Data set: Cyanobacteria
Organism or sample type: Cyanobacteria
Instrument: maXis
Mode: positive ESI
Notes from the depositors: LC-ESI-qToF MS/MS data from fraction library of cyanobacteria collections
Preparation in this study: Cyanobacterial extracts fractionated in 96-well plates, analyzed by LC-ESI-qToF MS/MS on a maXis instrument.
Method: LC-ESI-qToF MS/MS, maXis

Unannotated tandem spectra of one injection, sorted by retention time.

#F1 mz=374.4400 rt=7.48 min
91.0528 : 307, 121.0647 : 999, 121.0919 : 236, 122.0814 : 242, 135.1166 : 231, 138.0915 : 821, 142.0805 : 260, 148.0952 : 225, 173.0938 : 248, 191.1839 : 278, 206.1227 : 260, 233.1100 : 254, 236.9012 : 491, 254.9293 : 307, 283.1322 : 248, 285.1613 : 219, 286.3385 : 236, 294.9882 : 301, 302.2047 : 254, 319.2309 : 201, 330.1795 : 236, 339.1075 : 290, 341.3241 : 301, 342.9508 : 248, 357.2118 : 213, 363.2994 : 260, 372.1624 : 213, 372.9382 : 225

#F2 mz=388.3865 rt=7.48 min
107.0498 : 111, 137.0610 : 319, 149.0215 : 96, 167.0937 : 131, 169.0084 : 129, 171.1387 : 101, 174.1372 : 114, 178.0952 : 106, 189.1891 : 106, 194.1158 : 137, 195.1271 : 106, 227.1909 : 101, 239.0067 : 109, 243.0966 : 106, 259.1351 : 114, 277.1807 : 164, 304.9815 : 106, 309.2458 : 99, 319.2250 : 999, 320.2317 : 200, 321.1922 : 116, 323.2137 : 104, 341.1808 : 116, 343.2235 : 104, 368.2156 : 144, 368.2538 : 144, 370.3261 : 104, 386.1360 : 106

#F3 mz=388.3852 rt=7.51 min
137.0563 : 140, 149.1334 : 85, 161.0977 : 108, 179.0605 : 81, 191.1429 : 79, 219.0982 : 88, 220.0978 : 81, 241.1186 : 90, 249.2277 : 79, 251.2010 : 83, 275.1645 : 100, 278.1860 : 81, 279.1891 : 88, 319.2261 : 999, 320.2261 : 223, 322.2310 : 134, 324.1912 : 77, 324.2220 : 83, 325.3458 : 102, 328.2303 : 77, 333.1547 : 100, 341.1921 : 123, 345.3762 : 83, 356.2989 : 77, 359.1929 : 90, 371.2383 : 111, 386.1638 : 119, 386.2850 : 83

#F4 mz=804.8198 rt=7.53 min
101.1150 : 183, 128.1024 : 194, 156.1030 : 359, 182.0673 : 299, 182.1192 : 224, 198.0844 : 180, 213.1617 : 292, 226.9602 : 198, 243.1698 : 363, 253.1383 : 187, 254.1454 : 262, 281.1324 : 999, 282.1335 : 180, 283.1297 : 187, 312.1499 : 288, 312.2498 : 236, 328.2195 : 228, 360.1965 : 191, 366.1877 : 595, 431.3104 : 232, 439.3540 : 875, 440.3594 : 262, 477.3167 : 243, 493.2816 : 456, 494.2922 : 206, 524.4214 : 277, 563.4448 : 187, 690.4444 : 239

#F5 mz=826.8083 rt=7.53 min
160.0941 : 250, 221.0699 : 250, 269.9744 : 185, 287.8929 : 195, 313.1842 : 195, 319.2308 : 190, 322.1988 : 230, 333.2417 : 215, 334.1552 : 210, 366.1823 : 355, 388.1728 : 369, 389.1841 : 220, 390.1777 : 200, 441.2854 : 245, 460.1746 : 295, 460.2045 : 240, 467.2843 : 275, 493.9045 : 215, 494.2832 : 285, 495.3000 : 210, 515.2657 : 774, 516.2703 : 389, 527.1659 : 225, 532.0763 : 195, 630.3280 : 999, 631.3239 : 599, 781.8469 : 225, 786.2426 : 190

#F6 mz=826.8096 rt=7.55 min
167.0816 : 103, 179.1003 : 125, 213.1545 : 111, 214.1637 : 109, 265.9680 : 97, 281.1365 : 115, 305.0753 : 87, 321.2171 : 99, 366.1811 : 228, 368.1812 : 99, 394.8564 : 91, 406.1760 : 103, 407.1998 : 113, 424.2085 : 87, 493.2881 : 119, 515.2675 : 999, 516.2659 : 620, 517.2689 : 131, 533.2628 : 129, 534.2693 : 157, 548.1950 : 87, 630.3288 : 775, 631.3337 : 396, 632.3332 : 200, 692.8235 : 89, 743.4092 : 87, 769.4670 : 89, 820.8986 : 121

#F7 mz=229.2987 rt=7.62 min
97.0631 : 438, 100.9313 : 349, 103.0739 : 999, 109.1002 : 357, 111.0800 : 382, 117.0905 : 633, 120.9851 : 309, 131.1076 : 707, 135.1240 : 438, 136.1273 : 349, 139.1079 : 333, 149.1338 : 495, 159.1423 : 788, 163.9390 : 504, 168.1011 : 365, 171.1367 : 585, 173.1520 : 317, 181.9480 : 528, 186.1018 : 447, 186.9661 : 374, 187.1701 : 422, 191.1812 : 422, 191.2039 : 349, 201.1858 : 317, 207.0987 : 333, 209.1854 : 382, 227.0892 : 325, 227.1767 : 512

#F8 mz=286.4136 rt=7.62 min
110.9743 : 599, 175.1264 : 455, 203.1520 : 577, 203.1832 : 388, 206.9069 : 433, 211.2135 : 566, 226.2540 : 488, 229.2206 : 411, 231.1041 : 610, 235.1170 : 466, 239.1880 : 466, 243.2340 : 400, 257.1976 : 510, 267.1660 : 999, 267.2361 : 522, 284.3026 : 355, 284.3276 : 732

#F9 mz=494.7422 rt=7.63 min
140.0765 : 465, 199.0916 : 477, 211.2048 : 465, 235.0251 : 420, 240.0515 : 420, 248.1866 : 999, 249.1878 : 647, 267.1664 : 465, 275.2081 : 511, 285.1676 : 545, 288.9250 : 443, 303.1844 : 420, 304.1805 : 443, 306.1895 : 431, 309.3065 : 568, 367.2288 : 488, 371.7954 : 477, 380.3062 : 590, 380.8036 : 477, 395.2653 : 420, 405.2484 : 443, 407.8761 : 522, 427.1411 : 477, 427.2315 : 658, 427.2850 : 477, 450.3271 : 500, 472.8185 : 545, 478.4030 : 454

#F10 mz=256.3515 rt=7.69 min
48.0271 : 654, 116.1041 : 836, 132.9536 : 854, 179.9966 : 818, 181.1249 : 890, 185.1151 : 854, 198.1046 : 745, 213.9259 : 999, 219.1992 : 690, 222.1015 : 745, 233.9350 : 727

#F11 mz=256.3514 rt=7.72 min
117.0711 : 813, 121.1053 : 914, 158.1545 : 999, 172.1691 : 796, 177.1626 : 863, 211.1243 : 897, 214.2086 : 745, 232.9262 : 643, 254.1027 : 677

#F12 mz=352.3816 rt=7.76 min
114.1297 : 456, 119.0819 : 456, 150.9447 : 543, 151.1403 : 629, 167.0825 : 444, 169.1221 : 518, 187.0588 : 469, 201.1214 : 456, 203.1497 : 481, 218.1698 : 666, 252.1402 : 506, 274.1706 : 727, 277.1801 : 481, 295.2676 : 444, 304.1577 : 567, 311.1900 : 555, 312.1384 : 691, 314.3428 : 518, 331.3042 : 469, 332.3154 : 456, 336.2432 : 469, 341.7686 : 444, 350.1965 : 999

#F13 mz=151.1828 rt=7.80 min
99.8842 : 410, 103.0549 : 244, 106.0598 : 256, 108.0795 : 351, 134.0954 : 809, 135.1036 : 999, 136.1079 : 547, 137.1202 : 274, 148.1125 : 220, 149.0269 : 274

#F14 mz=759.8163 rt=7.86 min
163.1479 : 688, 164.1177 : 567, 207.8733 : 554, 235.0235 : 594, 271.1712 : 554, 278.0688 : 662, 282.2550 : 540, 299.2058 : 662, 327.2564 : 621, 331.1126 : 621, 343.2344 : 554, 369.2422 : 581, 377.1963 : 783, 386.7074 : 634, 387.2536 : 567, 395.2623 : 999, 396.2221 : 594, 400.2642 : 662, 412.2548 : 554, 429.1700 : 594, 452.3047 : 567, 458.2887 : 554, 513.3641 : 567, 541.3846 : 608, 577.3412 : 567, 597.1282 : 554, 687.3449 : 675, 729.3708 : 567

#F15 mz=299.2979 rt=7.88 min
109.1028 : 237, 125.0981 : 335, 133.0873 : 243, 141.0959 : 300, 142.1685 : 364, 143.1096 : 243, 150.1428 : 323, 153.0005 : 277, 153.1285 : 271, 155.1074 : 474, 184.8912 : 375, 186.1596 : 271, 195.2065 : 277, 196.1695 : 243, 215.9337 : 306, 219.2104 : 243, 220.2168 : 728, 233.1891 : 543, 237.2220 : 814, 238.1330 : 306, 238.2238 : 999, 239.2304 : 329, 251.2019 : 699, 255.2353 : 243, 283.1787 : 277, 297.2430 : 520, 297.3032 : 641, 297.3334 : 572

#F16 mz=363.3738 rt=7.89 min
110.0351 : 79, 136.0834 : 82, 175.1086 : 117, 192.1164 : 147, 196.1222 : 67, 216.1852 : 72, 221.1635 : 78, 223.1305 : 132, 231.1447 : 69, 233.1515 : 120, 233.1880 : 65, 234.1603 : 999, 235.1619 : 219, 249.1468 : 126, 263.1634 : 185, 266.1451 : 71, 275.1628 : 757, 276.1638 : 311, 286.3134 : 69, 299.1981 : 112, 303.1945 : 68, 308.1410 : 67, 325.2684 : 71, 326.1618 : 68, 345.2453 : 149, 347.2534 : 88, 361.1754 : 83, 361.2325 : 105

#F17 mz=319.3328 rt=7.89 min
68.0971 : 844, 115.0757 : 947, 121.1012 : 947, 159.1197 : 637, 160.1303 : 706, 163.1176 : 965, 199.1290 : 758, 216.0741 : 826, 249.1137 : 947, 257.1858 : 740, 262.1266 : 775, 273.1640 : 999, 275.2020 : 465, 277.2059 : 895, 278.0227 : 654, 278.2384 : 654, 285.2013 : 689, 299.1476 : 551, 303.2638 : 706, 317.1223 : 654, 317.1532 : 878, 317.2264 : 706

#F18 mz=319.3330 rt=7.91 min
161.0305 : 528, 179.1309 : 375, 187.0538 : 432, 188.1275 : 442, 194.1322 : 423, 208.2179 : 471, 217.0902 : 336, 221.1635 : 538, 233.0696 : 394, 235.1611 : 336, 238.2252 : 461, 261.1258 : 394, 269.1342 : 384, 275.1011 : 451, 277.2169 : 999, 278.2084 : 432, 299.2028 : 432, 302.1457 : 365, 308.2354 : 711, 317.1419 : 336, 317.2072 : 346

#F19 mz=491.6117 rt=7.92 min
109.1020 : 645, 135.1150 : 799, 142.9359 : 676, 159.1248 : 768, 163.0846 : 584, 173.0741 : 830, 177.1631 : 661, 184.1264 : 615, 213.1099 : 553, 217.1107 : 938, 237.2220 : 768, 263.0584 : 661, 270.3236 : 814, 299.1959 : 692, 311.3065 : 692, 328.2194 : 569, 357.1522 : 569, 358.3112 : 645, 369.2325 : 661, 398.1816 : 584, 429.2200 : 630, 437.2459 : 584, 451.2777 : 692, 451.3307 : 999, 489.1900 : 707, 489.3373 : 630, 489.3845 : 722, 489.7587 : 599

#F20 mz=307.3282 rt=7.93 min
97.9728 : 108, 109.1055 : 117, 123.1153 : 81, 132.0931 : 81, 133.9957 : 93, 143.1049 : 95, 149.0298 : 119, 157.1058 : 98, 161.1290 : 89, 163.1429 : 74, 179.1843 : 87, 180.1070 : 76, 186.1353 : 87, 191.1360 : 78, 196.1418 : 78, 204.0559 : 83, 217.1958 : 76, 223.2070 : 89, 243.2046 : 79, 246.0364 : 93, 249.8807 : 76, 251.0584 : 81, 252.0872 : 93, 261.2187 : 170, 262.2298 : 140, 269.0739 : 79, 277.2173 : 79, 305.1609 : 999

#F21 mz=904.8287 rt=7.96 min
125.1122 : 184, 288.9192 : 149, 299.1886 : 163, 315.2079 : 156, 324.1547 : 153, 360.1472 : 153, 379.1816 : 156, 397.1216 : 146, 412.1674 : 153, 431.1920 : 142, 444.1848 : 208, 466.1689 : 191, 467.5416 : 139, 470.2042 : 142, 484.1825 : 257, 496.2077 : 135, 505.2278 : 149, 560.2681 : 153, 593.0171 : 139, 593.2773 : 999, 594.2762 : 191, 611.2964 : 153, 708.3332 : 798, 709.3455 : 444, 710.3323 : 167, 711.3542 : 153, 885.5557 : 139, 890.2810 : 156

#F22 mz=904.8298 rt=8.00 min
182.1160 : 70, 213.1565 : 39, 353.1307 : 62, 359.1455 : 50, 394.1463 : 45, 412.1698 : 150, 414.1630 : 54, 422.1835 : 50, 444.1906 : 93, 446.1884 : 38, 466.1783 : 87, 468.1745 : 39, 484.1850 : 108, 537.2473 : 100, 538.2513 : 64, 571.2954 : 41, 572.2924 : 43, 593.2776 : 797, 594.2795 : 243, 595.2740 : 94, 708.3402 : 999, 709.3461 : 480, 710.3477 : 132, 711.3430 : 67, 866.8406 : 44, 900.5412 : 45, 901.6700 : 40, 902.0349 : 44

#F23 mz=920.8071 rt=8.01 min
123.1197 : 703, 242.9161 : 531, 259.0978 : 555, 272.9734 : 506, 277.2107 : 518, 291.1528 : 493, 347.2499 : 493, 359.1522 : 481, 439.1953 : 481, 459.2164 : 543, 501.1673 : 493, 508.5976 : 531, 554.1260 : 518, 609.2413 : 752, 610.2355 : 913, 650.9660 : 468, 672.2141 : 493, 675.9955 : 493, 704.0660 : 481, 724.3085 : 777, 724.3907 : 678, 740.4294 : 493, 758.3817 : 592, 776.2774 : 481, 782.9272 : 518, 790.0052 : 999, 889.4815 : 543, 915.3917 : 654

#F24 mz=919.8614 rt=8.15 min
167.1108 : 357, 217.9319 : 317, 226.9510 : 317, 234.1974 : 357, 245.1191 : 406, 272.1581 : 325, 302.9930 : 430, 325.2695 : 325, 389.2623 : 357, 426.1331 : 309, 430.4731 : 341, 447.8932 : 325, 454.9317 : 309, 470.1736 : 333, 497.2939 : 309, 543.1912 : 333, 558.3901 : 317, 668.0455 : 382, 678.1009 : 512, 722.3372 : 341, 727.3834 : 374, 727.4574 : 999, 728.3334 : 455, 745.4819 : 382, 848.4954 : 325, 882.5499 : 349, 908.0897 : 390, 916.5454 : 325

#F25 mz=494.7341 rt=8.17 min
128.9514 : 404, 158.9665 : 415, 188.0645 : 415, 198.2257 : 516, 226.9498 : 999, 242.2900 : 393, 258.0447 : 617, 288.9141 : 348, 288.9597 : 449, 303.1040 : 516, 312.8491 : 730, 323.1882 : 471, 338.9900 : 628, 366.1759 : 606, 385.3313 : 426, 395.3354 : 437, 410.3662 : 460, 415.2496 : 393, 434.2506 : 404, 447.1863 : 393, 492.3082 : 415

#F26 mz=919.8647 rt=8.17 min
69.9002 : 568, 226.9574 : 722, 247.1670 : 676, 253.0859 : 599, 285.0732 : 707, 306.9438 : 584, 309.3083 : 660, 416.2111 : 691, 458.3759 : 968, 466.2867 : 707, 479.1295 : 568, 493.3349 : 676, 529.1629 : 860, 557.2016 : 568, 567.2355 : 630, 632.3273 : 538, 645.6201 : 614, 700.7688 : 630, 710.4460 : 784, 727.4585 : 937, 727.5287 : 753, 745.5747 : 630, 764.8870 : 768, 790.0083 : 999, 820.0267 : 660, 834.1833 : 630, 842.8718 : 645, 895.0189 : 614

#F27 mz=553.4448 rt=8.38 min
176.0804 : 299, 199.1418 : 401, 202.1065 : 359, 220.9313 : 350, 221.1473 : 384, 225.0314 : 470, 270.2761 : 342, 295.0817 : 333, 315.2275 : 342, 391.1905 : 307, 413.2632 : 359, 428.4550 : 401, 454.3103 : 376, 455.9870 : 324, 462.2797 : 333, 471.1039 : 307, 485.7830 : 393, 486.2260 : 333, 486.3533 : 487, 509.3167 : 307, 512.3611 : 307, 513.0009 : 342, 528.9818 : 342, 529.2839 : 376, 543.3835 : 453, 550.6383 : 538, 551.3564 : 999, 551.8155 : 393

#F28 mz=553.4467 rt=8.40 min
135.0030 : 494, 167.0302 : 564, 171.1100 : 470, 223.1340 : 599, 236.1337 : 470, 263.2082 : 494, 271.0877 : 458, 315.2344 : 470, 348.2676 : 576, 361.1426 : 458, 362.6642 : 599, 366.0101 : 599, 377.8396 : 517, 381.2196 : 658, 403.1330 : 728, 413.1780 : 599, 414.2576 : 494, 419.1863 : 999, 420.1880 : 740, 489.3281 : 458, 501.2391 : 458, 511.3344 : 517, 519.3109 : 470, 549.0377 : 752, 551.2076 : 482, 551.3466 : 976, 551.5172 : 529, 551.8759 : 587

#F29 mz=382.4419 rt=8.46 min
95.0943 : 654, 105.0689 : 999, 122.0964 : 551, 122.1249 : 482, 123.1002 : 758, 189.0522 : 471, 202.1542 : 494, 204.1478 : 471, 205.1953 : 459, 208.1242 : 482, 209.1416 : 459, 218.1214 : 471, 261.2199 : 678, 269.8700 : 494, 275.2146 : 459, 301.1927 : 494, 307.1926 : 459, 307.2205 : 505, 313.0897 : 494, 313.1746 : 494, 313.2176 : 712, 314.2056 : 540, 314.8490 : 471, 324.1416 : 666, 325.2172 : 712, 341.2442 : 459, 349.2666 : 459, 363.2247 : 609

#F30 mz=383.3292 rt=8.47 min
105.0669 : 602, 107.0904 : 335, 111.1221 : 404, 115.0299 : 335, 121.1002 : 315, 122.0941 : 493, 122.1183 : 369, 123.0949 : 308, 129.9828 : 308, 131.0489 : 308, 145.1003 : 301, 147.0627 : 301, 148.0778 : 410, 177.1615 : 322, 204.1365 : 349, 257.2285 : 342, 259.2780 : 322, 261.2231 : 541, 278.2460 : 315, 284.2018 : 328, 286.1304 : 342, 288.2242 : 328, 314.2491 : 424, 316.3087 : 315, 325.2064 : 417, 326.2622 : 397, 364.2531 : 301, 383.3238 : 999

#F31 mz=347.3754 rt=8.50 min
128.0572 : 181, 135.0803 : 210, 143.0728 : 197, 149.0259 : 145, 189.0845 : 149, 189.1642 : 141, 220.9366 : 165, 233.0401 : 141, 241.9286 : 181, 243.1649 : 153, 247.1807 : 185, 248.8853 : 157, 331.2403 : 217, 345.1512 : 258, 345.2423 : 999

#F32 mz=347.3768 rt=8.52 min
117.0701 : 395, 122.8424 : 298, 138.0620 : 290, 151.0778 : 363, 167.1478 : 459, 172.0919 : 306, 173.0198 : 306, 179.1102 : 314, 181.1585 : 290, 200.1473 : 395, 206.1707 : 314, 223.1687 : 338, 239.2354 : 290, 241.1952 : 290, 243.2669 : 427, 249.1768 : 314, 301.2265 : 282, 309.1793 : 306, 315.2260 : 379, 331.1926 : 322, 337.6838 : 322, 341.2066 : 451, 345.1468 : 371, 345.1726 : 282, 345.2374 : 999, 345.2819 : 387

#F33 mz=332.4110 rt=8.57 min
103.0521 : 476, 105.0699 : 999, 106.0693 : 330, 121.0693 : 321, 122.0983 : 458, 124.1027 : 321, 147.1155 : 339, 155.1376 : 385, 165.0964 : 394, 175.1147 : 385, 183.1189 : 504, 183.2050 : 321, 187.1499 : 559, 217.1993 : 385, 240.2600 : 321, 245.1825 : 367, 247.1710 : 339, 263.1234 : 367, 265.9583 : 467, 271.2375 : 495, 272.2428 : 367, 278.1194 : 339, 289.2109 : 467, 294.7423 : 440, 301.7415 : 330, 309.9077 : 440, 312.2448 : 550

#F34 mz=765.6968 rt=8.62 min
125.0018 : 686, 130.0754 : 554, 159.1028 : 578, 165.0115 : 566, 169.0359 : 554, 174.9433 : 590, 226.9487 : 926, 322.0090 : 481, 347.2568 : 602, 348.2592 : 746, 351.2203 : 541, 364.2442 : 518, 372.1317 : 602, 373.2071 : 518, 375.2509 : 493, 406.3051 : 662, 437.2655 : 518, 444.3712 : 590, 444.9250 : 506, 457.3492 : 469, 509.2644 : 481, 572.4498 : 481, 583.3840 : 529, 629.8564 : 481, 634.3434 : 481, 670.4419 : 554, 762.4211 : 518, 762.6299 : 999

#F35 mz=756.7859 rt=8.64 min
158.9700 : 189, 181.0541 : 193, 240.1951 : 206, 347.2579 : 473, 347.3201 : 214, 363.2358 : 189, 374.0999 : 181, 384.9138 : 189, 388.8625 : 181, 433.2852 : 197, 435.2844 : 202, 438.4193 : 222, 482.2440 : 185, 575.3486 : 189, 580.4938 : 999, 581.3311 : 206, 581.4891 : 366, 586.3006 : 226, 595.3515 : 197, 624.1676 : 202, 647.9922 : 214, 679.4051 : 251, 680.3843 : 210, 680.4196 : 222, 685.5554 : 189, 753.4780 : 777, 754.4798 : 395, 754.5643 : 189

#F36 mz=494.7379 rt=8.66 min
109.1009 : 638, 146.0940 : 555, 158.9701 : 694, 173.0811 : 750, 226.9519 : 957, 242.2782 : 666, 245.2479 : 583, 270.3129 : 791, 288.9208 : 680, 305.1346 : 597, 328.2845 : 569, 356.9229 : 569, 360.2800 : 638, 362.9208 : 985, 367.2471 : 569, 379.2630 : 750, 381.1796 : 569, 393.7274 : 999, 409.2469 : 569, 427.2886 : 583, 437.2414 : 569, 451.2815 : 750, 453.2321 : 707, 455.3355 : 638, 464.1835 : 971, 491.7812 : 707, 492.2843 : 763, 492.5227 : 763

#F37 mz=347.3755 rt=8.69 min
111.1157 : 461, 131.0874 : 512, 149.1302 : 551, 155.1079 : 845, 157.1241 : 538, 177.0977 : 563, 185.1546 : 730, 229.1924 : 679, 233.1705 : 679, 243.0189 : 487, 256.9537 : 691, 262.7911 : 512, 266.1206 : 704, 289.8745 : 551, 333.2710 : 742, 337.1469 : 640, 340.0686 : 704, 345.0732 : 525, 345.1395 : 448, 345.1720 : 563, 345.2448 : 999, 345.2715 : 794

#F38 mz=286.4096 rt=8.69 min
147.1131 : 386, 175.1463 : 426, 191.1532 : 356, 197.9215 : 534, 220.9275 : 435, 243.1740 : 396, 268.3029 : 455, 284.2852 : 366, 284.3388 : 999

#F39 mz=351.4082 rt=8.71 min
129.9895 : 161, 135.0836 : 189, 141.9538 : 200, 149.0235 : 189, 171.0758 : 139, 181.1534 : 136, 187.0685 : 171, 191.1424 : 139, 214.1868 : 196, 247.1838 : 146, 252.2837 : 132, 255.2313 : 146, 256.2304 : 150, 265.0670 : 139, 275.2701 : 132, 276.8668 : 157, 291.2076 : 132, 293.2750 : 150, 304.1764 : 171, 305.2531 : 139, 311.2920 : 257, 313.2941 : 146, 331.2693 : 132, 333.2773 : 193, 334.2854 : 136, 336.2454 : 168, 347.2539 : 182, 349.1822 : 999

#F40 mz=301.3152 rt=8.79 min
103.0747 : 419, 111.0762 : 403, 131.1039 : 355, 137.1291 : 306, 139.0392 : 363, 151.1495 : 290, 159.1413 : 467, 171.1336 : 427, 189.1757 : 556, 231.1493 : 330, 240.2410 : 330, 241.2335 : 306, 253.2145 : 645, 256.9228 : 282, 257.0440 : 330, 257.2514 : 605, 258.2545 : 999, 263.1664 : 451, 275.2643 : 314, 276.2626 : 564, 278.8742 : 282, 281.1682 : 355, 283.1965 : 403, 284.1555 : 346, 299.1561 : 322, 299.3557 : 306

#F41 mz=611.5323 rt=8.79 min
135.1164 : 302, 154.1288 : 325, 176.0408 : 284, 228.0531 : 378, 302.2147 : 284, 313.2066 : 266, 317.1487 : 284, 372.2490 : 384, 413.1055 : 349, 437.2286 : 508, 438.2592 : 355, 451.2538 : 461, 467.2428 : 603, 479.2448 : 296, 492.2545 : 308, 495.2341 : 508, 510.2677 : 367, 523.2787 : 390, 524.2607 : 520, 538.2911 : 775, 539.3112 : 426, 569.3109 : 999, 570.3073 : 337, 582.2815 : 355, 583.2383 : 284, 608.9540 : 272, 609.2972 : 396, 609.3979 : 402

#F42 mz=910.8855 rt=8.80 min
179.1781 : 111, 182.0642 : 216, 182.1167 : 91, 264.1218 : 122, 271.2025 : 142, 272.2029 : 89, 276.1067 : 91, 304.0953 : 146, 331.1503 : 102, 345.1631 : 171, 378.2487 : 116, 527.3345 : 160, 528.3314 : 92, 537.3157 : 177, 547.2400 : 88, 553.2505 : 173, 554.2545 : 149, 555.3236 : 333, 555.3969 : 92, 556.3295 : 323, 640.3779 : 999, 640.4504 : 94, 641.3805 : 316, 642.3790 : 258, 643.3790 : 132, 767.4763 : 393, 768.4859 : 149, 769.4709 : 85

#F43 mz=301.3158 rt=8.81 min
98.0727 : 136, 110.1083 : 152, 125.0962 : 109, 129.0911 : 93, 156.9579 : 100, 216.2076 : 98, 220.2052 : 74, 239.2439 : 95, 240.2424 : 255, 241.2678 : 200, 242.2392 : 93, 253.2529 : 124, 257.1050 : 95, 257.2519 : 247, 258.2508 : 999, 259.2476 : 107, 276.2621 : 357, 279.2037 : 83, 281.2521 : 150, 299.0396 : 109, 299.1635 : 124, 299.2230 : 102

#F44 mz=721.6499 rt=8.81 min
124.9983 : 490, 156.9629 : 435, 169.0269 : 611, 170.1073 : 425, 170.9829 : 527, 226.9512 : 416, 258.0630 : 472, 286.3132 : 416, 326.1210 : 490, 327.1301 : 518, 341.2823 : 416, 344.1074 : 444, 365.3044 : 629, 380.2957 : 999, 385.1230 : 462, 417.1984 : 444, 457.2037 : 629, 467.3422 : 462, 501.2181 : 527, 507.3246 : 620, 582.3100 : 444, 609.2642 : 684, 612.2885 : 583, 653.4677 : 444, 694.4917 : 546, 706.1862 : 583, 719.3699 : 583, 719.4573 : 564

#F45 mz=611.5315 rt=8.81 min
136.9243 : 212, 173.1361 : 354, 225.0915 : 198, 235.0379 : 212, 270.2765 : 198, 287.2634 : 281, 301.2083 : 354, 306.2447 : 239, 314.9985 : 258, 353.1646 : 207, 393.1810 : 216, 421.2011 : 202, 437.2371 : 999, 438.2357 : 423, 453.2451 : 221, 467.2455 : 331, 467.3465 : 202, 492.2491 : 202, 495.2406 : 221, 510.2628 : 336, 537.2841 : 225, 538.2953 : 690, 568.3119 : 483, 569.3120 : 704, 583.2894 : 548, 586.4102 : 235, 587.8661 : 207, 608.5328 : 281

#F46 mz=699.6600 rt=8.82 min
93.0721 : 140, 209.1108 : 140, 213.0972 : 143, 217.1624 : 157, 239.0724 : 138, 258.1173 : 140, 291.2090 : 178, 309.0938 : 149, 333.1457 : 124, 345.2414 : 127, 357.2265 : 140, 380.2926 : 192, 405.1783 : 135, 433.3127 : 157, 443.1506 : 127, 445.2917 : 184, 446.2986 : 221, 469.2367 : 127, 489.3174 : 159, 499.1784 : 149, 507.3311 : 999, 508.3354 : 357, 519.3912 : 135, 569.2897 : 176, 587.2969 : 791, 588.3019 : 410, 590.3194 : 127, 697.3945 : 159

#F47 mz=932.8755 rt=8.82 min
249.1471 : 733, 253.1645 : 783, 289.1888 : 700, 325.1359 : 749, 325.2507 : 900, 378.2297 : 666, 395.3341 : 849, 407.1307 : 799, 411.1875 : 633, 412.2412 : 716, 413.3853 : 616, 420.3314 : 733, 494.1384 : 633, 498.2914 : 866, 503.6040 : 716, 523.6070 : 649, 558.2711 : 616, 575.3665 : 700, 580.4317 : 999, 581.3477 : 766, 638.3032 : 649, 659.5649 : 700, 681.4139 : 683, 849.6062 : 666, 861.0580 : 749, 874.1387 : 633, 890.4858 : 700, 917.6577 : 799

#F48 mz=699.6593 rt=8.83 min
223.1256 : 153, 245.1184 : 173, 258.1717 : 163, 287.2600 : 169, 301.2138 : 309, 303.1307 : 149, 324.1679 : 153, 353.2767 : 156, 371.1831 : 149, 397.1599 : 149, 440.1275 : 156, 442.6942 : 166, 445.2936 : 392, 447.2906 : 169, 455.2191 : 149, 503.2156 : 159, 507.3333 : 999, 508.3348 : 369, 509.3322 : 186, 528.4245 : 173, 569.2883 : 206, 570.2948 : 232, 587.2971 : 787, 588.3021 : 465, 696.3559 : 216, 696.4279 : 196, 696.4646 : 163, 697.4293 : 209

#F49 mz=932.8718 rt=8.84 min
128.9532 : 817, 184.8931 : 690, 220.9997 : 999, 268.1154 : 727, 301.2159 : 654, 343.2406 : 709, 359.2290 : 799, 367.1729 : 690, 377.1988 : 854, 379.1566 : 672, 379.2380 : 672, 405.1739 : 672, 412.2169 : 727, 419.9973 : 690, 428.2868 : 908, 495.5813 : 763, 523.6193 : 727, 576.3643 : 709, 579.4127 : 672, 580.4412 : 672, 581.2372 : 709, 636.1885 : 836, 678.4565 : 745, 763.5039 : 709, 796.3583 : 727, 803.4374 : 672, 852.6403 : 781, 930.5588 : 672

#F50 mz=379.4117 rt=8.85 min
122.0968 : 349, 147.1140 : 434, 149.0923 : 364, 151.1498 : 333, 155.9948 : 387, 156.1414 : 395, 170.0062 : 333, 174.9369 : 372, 197.0783 : 333, 220.1636 : 333, 225.0319 : 349, 229.1215 : 387, 229.1486 : 434, 271.2360 : 372, 279.2235 : 581, 295.1986 : 782, 301.2112 : 898, 303.1621 : 349, 305.2229 : 442, 311.2667 : 418, 313.2075 : 619, 314.2079 : 341, 318.2275 : 380, 331.2164 : 999, 361.2761 : 658, 363.2567 : 364, 377.1762 : 612, 377.2651 : 604

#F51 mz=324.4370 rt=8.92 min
105.0785 : 814, 111.1144 : 777, 135.1192 : 703, 143.0378 : 666, 149.0269 : 870, 169.1255 : 777, 184.1745 : 888, 187.0588 : 870, 196.9222 : 943, 210.2204 : 795, 212.2069 : 814, 223.2004 : 647, 226.2127 : 758, 231.1834 : 906, 243.8838 : 981, 255.2521 : 777, 259.1002 : 833, 261.9326 : 777, 279.1544 : 833, 279.2309 : 999, 285.2739 : 647, 286.3105 : 888, 307.1073 : 999
